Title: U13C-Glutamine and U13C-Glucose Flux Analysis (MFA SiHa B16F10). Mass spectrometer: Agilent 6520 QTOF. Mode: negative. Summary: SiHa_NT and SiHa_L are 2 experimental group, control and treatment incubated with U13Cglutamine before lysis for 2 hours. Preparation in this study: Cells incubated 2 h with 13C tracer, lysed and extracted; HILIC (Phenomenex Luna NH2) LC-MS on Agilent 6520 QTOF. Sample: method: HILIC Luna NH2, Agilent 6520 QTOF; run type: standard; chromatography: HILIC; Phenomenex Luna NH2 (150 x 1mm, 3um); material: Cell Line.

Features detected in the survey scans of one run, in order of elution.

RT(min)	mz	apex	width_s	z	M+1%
5.18	310.905	1.1e3	9	-	-
5.20	1041.040	1.4e3	254	-	-
5.20	409.227	1.0e3	10	-	-
5.21	210.931	1.2e3	21	-	-
5.23	377.086	1.8e3	54	-	-
5.23	332.270	1.1e3	21	-	-
5.25	126.954	1.2e3	17	-	-
5.25	361.186	9.7e2	49	-	-
5.26	353.140	1.4e3	49	1	31
5.28	284.269	1.3e3	51	-	-
5.30	120.033	1.1e3	12	-	-
5.31	312.986	1.5e3	13	-	-
5.33	277.121	1.3e3	6	-	-
5.33	345.012	9.9e2	14	-	-
5.35	202.055	1.1e3	25	-	-
5.38	233.047	1.7e3	33	-	-
5.38	339.031	1.0e3	15	-	-
5.43	345.089	1.5e3	20	-	-
5.43	330.992	1.0e3	54	-	-
5.48	196.995	1.3e3	32	-	-
5.50	263.105	1.2e3	23	-	-
5.51	156.946	1.6e3	229	-	-
5.51	194.058	1.0e3	32	-	-
5.53	272.102	2.0e3	89	-	-
5.53	465.165	1.7e3	22	-	-
5.56	209.071	2.5e3	35	-	-
5.56	290.061	1.3e3	35	-	-
5.58	261.058	2.2e3	75	-	-
5.58	312.990	1.4e3	24	-	-
5.60	263.046	1.2e3	15	-	-
5.60	210.934	1.0e3	6	-	-
5.60	380.905	1.0e3	78	-	-
5.60	304.064	9.6e2	99	-	-
5.65	288.069	1.2e3	71	-	-
5.65	335.900	1.1e3	6	-	-
5.66	233.046	1.6e3	44	-	-
5.68	345.094	1.8e3	32	-	-
5.68	409.236	1.1e3	17	-	-
5.71	225.079	1.6e3	9	-	-
5.73	406.156	1.5e3	15	-	-
